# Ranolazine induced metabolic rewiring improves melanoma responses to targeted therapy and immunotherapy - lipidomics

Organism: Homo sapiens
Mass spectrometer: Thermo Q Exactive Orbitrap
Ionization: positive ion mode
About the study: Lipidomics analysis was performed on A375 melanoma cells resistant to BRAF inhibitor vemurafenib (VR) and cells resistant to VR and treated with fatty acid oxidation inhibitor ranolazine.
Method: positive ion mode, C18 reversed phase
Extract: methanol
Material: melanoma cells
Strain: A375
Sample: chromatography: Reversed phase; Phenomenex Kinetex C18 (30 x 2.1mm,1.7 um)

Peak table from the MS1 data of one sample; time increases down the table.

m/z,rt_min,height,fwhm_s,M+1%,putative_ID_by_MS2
558.7076,0.24,4.6e5,6,-,
576.7629,0.24,4.5e5,6,-,
298.8182,0.24,4.5e5,11,-,
562.7023,0.24,4.5e5,6,-,
438.7980,0.24,4.2e5,6,-,
378.8421,0.24,3.2e5,9,-,
358.7739,0.24,3.1e5,7,-,
244.9539,0.26,4.7e7,8,4,
244.8705,0.26,6.8e6,9,-,
384.9154,0.26,5.2e6,8,6,
524.8775,0.26,3.2e6,8,-,
526.8744,0.26,2.9e6,7,-,
608.8783,0.26,2.3e6,6,-,
162.9508,0.26,1.8e6,8,-,
666.8359,0.26,1.7e6,7,-,
236.8833,0.26,1.6e6,8,-,
664.8387,0.26,1.3e6,6,-,
748.8394,0.26,1.3e6,6,-,
724.7951,0.26,1.1e6,5,-,
238.8804,0.26,9.6e5,7,-,
746.8415,0.26,9.4e5,6,-,
528.8718,0.26,9.3e5,7,-,
460.8448,0.26,8.7e5,6,-,
806.7977,0.26,8.2e5,5,-,
584.7496,0.26,8.1e5,8,-,
668.8323,0.26,7.5e5,7,-,
442.7910,0.26,7.3e5,7,-,
444.7879,0.26,7.2e5,7,-,
422.8059,0.26,7.0e5,7,-,
722.7974,0.26,7.0e5,6,-,
502.7466,0.26,6.7e5,7,-,
504.8088,0.26,6.7e5,7,-,
782.7526,0.26,6.7e5,6,-,
582.7526,0.26,6.4e5,7,-,
502.8118,0.26,6.3e5,7,-,
726.7933,0.26,6.3e5,5,-,
420.8091,0.26,6.2e5,7,-,
542.8484,0.26,6.0e5,6,-,
540.8513,0.26,6.0e5,5,-,
164.9477,0.26,5.9e5,8,-,
388.9096,0.26,5.7e5,7,-,
750.8368,0.26,5.7e5,6,-,
500.7491,0.26,5.6e5,6,-,
176.0658,0.26,5.3e5,8,-,
518.8042,0.26,4.9e5,7,-,
666.7532,0.26,4.6e5,5,-,
682.8101,0.26,4.5e5,5,-,
804.8000,0.26,4.3e5,5,-,
210.0502,0.26,4.1e5,5,-,
516.8069,0.26,3.8e5,6,-,
586.7473,0.26,3.5e5,6,-,
318.8865,0.26,3.4e5,8,-,
748.7566,0.26,3.4e5,5,-,
408.9599,0.28,1.3e7,8,10,
466.9187,0.28,7.7e6,7,10,
572.9662,0.28,7.3e6,6,13,
260.9278,0.28,6.6e6,7,4,
548.9217,0.28,4.7e6,7,15,
630.9246,0.28,3.6e6,6,14,
326.9569,0.28,3.3e6,8,-,
736.9719,0.28,2.9e6,6,18,
606.8801,0.28,2.3e6,7,-,
246.8675,0.28,2.2e6,9,-,
712.9276,0.28,2.2e6,6,-,
690.8802,0.28,1.8e6,6,-,
794.9304,0.28,1.6e6,6,-,
688.8830,0.28,1.6e6,6,-,
328.8703,0.28,1.5e6,8,-,
714.9246,0.28,1.5e6,5,-,
770.8861,0.28,1.2e6,6,-,
482.8928,0.28,1.2e6,6,-,
328.9538,0.28,1.1e6,7,-,
772.8838,0.28,1.1e6,6,-,
466.8354,0.28,1.1e6,8,-,
444.8535,0.28,9.6e5,7,-,
796.9281,0.28,9.6e5,6,-,
400.8898,0.28,9.6e5,6,-,
852.8886,0.28,9.1e5,5,-,
854.8870,0.28,9.1e5,5,-,
876.9331,0.28,9.1e5,5,-,
386.8293,0.28,8.7e5,8,-,
606.7971,0.28,8.3e5,7,-,
468.8325,0.28,8.0e5,7,-,
608.7944,0.28,8.0e5,6,-,
632.8395,0.28,7.5e5,5,-,
470.9131,0.28,7.5e5,7,-,
830.8423,0.28,7.4e5,6,-,
304.8915,0.28,7.2e5,8,-,
458.8485,0.28,7.0e5,7,-,
526.7906,0.28,6.8e5,7,-,
526.8562,0.28,6.8e5,8,-,
524.7936,0.28,6.7e5,6,-,
610.8751,0.28,6.5e5,6,-,
446.8505,0.28,6.4e5,7,-,
646.8985,0.28,6.3e5,5,-,
318.8029,0.28,6.1e5,8,-,
402.8866,0.28,6.1e5,6,-,
688.8003,0.28,6.1e5,5,-,
820.9733,0.28,5.5e5,7,-,
624.8524,0.28,5.0e5,6,-,
622.8541,0.28,5.0e5,5,-,
342.9311,0.28,4.8e5,7,-,
276.9016,0.28,4.8e5,5,-,
690.7982,0.28,4.5e5,5,-,
528.8534,0.28,4.2e5,6,-,
320.8003,0.28,4.1e5,8,-,
219.0829,0.28,3.9e5,6,-,
794.8473,0.28,3.9e5,5,-,
552.9159,0.28,3.7e5,6,-,
664.7556,0.28,3.3e5,5,-,
268.9982,0.30,1.3e8,7,6,
186.9953,0.30,4.7e7,8,4,
433.0044,0.30,3.8e7,6,12,
515.0076,0.30,2.6e7,6,13,
351.0014,0.30,1.7e7,6,8,
490.9631,0.30,1.2e7,6,11,
597.0104,0.30,1.1e7,6,16,
284.9722,0.30,1.1e7,6,6,
679.0134,0.30,6.3e6,5,17,
326.8735,0.30,4.4e6,8,-,
654.9690,0.30,4.3e6,6,17,
448.9783,0.30,4.0e6,6,13,
761.0163,0.30,3.4e6,5,19,
202.9692,0.30,3.0e6,7,-,
530.9818,0.30,2.8e6,5,15,
408.8763,0.30,2.1e6,7,-,
424.9339,0.30,1.8e6,7,-,
506.9371,0.30,1.8e6,6,-,
596.9273,0.30,1.7e6,6,-,
843.0195,0.30,1.7e6,6,-,
490.8800,0.30,1.6e6,7,-,
818.9747,0.30,1.6e6,5,-,
572.8827,0.30,1.5e6,7,-,
384.8321,0.30,1.4e6,8,-,
328.9362,0.30,1.3e6,8,-,
468.8979,0.30,1.2e6,7,-,
654.8855,0.30,1.2e6,5,-,
254.9827,0.30,1.2e6,10,-,
226.9878,0.30,1.2e6,6,-,
630.8412,0.30,1.1e6,6,-,
678.9306,0.30,1.1e6,6,-,
548.8384,0.30,1.1e6,6,-,
588.9400,0.30,1.0e6,6,-,
265.1116,0.30,9.9e5,9,-,C12H17N4OS+
484.8898,0.30,8.6e5,6,-,
736.8887,0.30,8.6e5,5,-,
900.9779,0.30,8.1e5,5,-,
694.9868,0.30,8.1e5,4,-,
564.8957,0.30,7.5e5,6,-,
550.9003,0.30,7.4e5,7,-,
670.9424,0.30,7.2e5,5,-,
426.9305,0.30,7.0e5,6,-,
760.9337,0.30,6.9e5,5,-,
712.8442,0.30,6.7e5,5,-,
550.8358,0.30,6.4e5,7,-,
410.8731,0.30,6.3e5,7,-,
204.9225,0.30,6.2e5,11,-,
492.8770,0.30,6.2e5,6,-,
508.9339,0.30,6.1e5,5,-,
818.8924,0.30,5.8e5,5,-,
656.8837,0.30,5.5e5,5,-,
574.9443,0.30,5.2e5,7,-,
418.9888,0.30,5.0e5,13,-,
574.8802,0.30,4.6e5,7,-,
231.6494,0.30,4.4e5,5,-,
300.9462,0.30,4.3e5,5,-,
842.9355,0.30,4.3e5,4,-,
470.8948,0.30,4.2e5,6,-,
410.9390,0.30,4.2e5,5,-,
262.8418,0.30,3.5e5,6,-,
455.1675,0.30,3.5e5,5,-,
397.1045,0.32,3.4e8,6,22,
381.1305,0.32,2.7e8,6,23,
739.2718,0.32,1.5e7,6,44,C40H44NaO12+
755.2457,0.32,1.4e7,5,46,
350.9179,0.32,6.0e6,6,-,
246.9331,0.32,3.1e6,8,-,
180.9038,0.32,2.8e6,12,-,
366.9754,0.32,2.5e6,6,-,
292.9593,0.32,1.7e6,6,-,
498.2461,0.32,1.3e6,6,34,
492.9420,0.32,1.3e6,6,-,
512.2614,0.32,9.5e5,6,-,
485.1155,0.32,9.5e5,4,-,
128.9536,0.32,7.9e5,6,-,
146.0188,0.32,7.8e5,10,-,
366.8916,0.32,7.2e5,7,-,
127.9228,0.32,7.1e5,5,-,
567.1187,0.32,6.8e5,4,-,
403.1123,0.32,6.7e5,5,-,
388.8740,0.32,6.1e5,6,-,
456.9650,0.32,6.0e5,6,-,
545.1370,0.32,5.9e5,5,-,
500.9914,0.32,5.5e5,13,-,
446.8328,0.32,4.7e5,7,-,
374.9618,0.32,4.2e5,6,-,
288.8599,0.32,4.0e5,11,-,
202.8857,0.32,4.0e5,6,-,
127.9201,0.32,3.6e5,5,-,
424.8511,0.32,3.5e5,6,-,
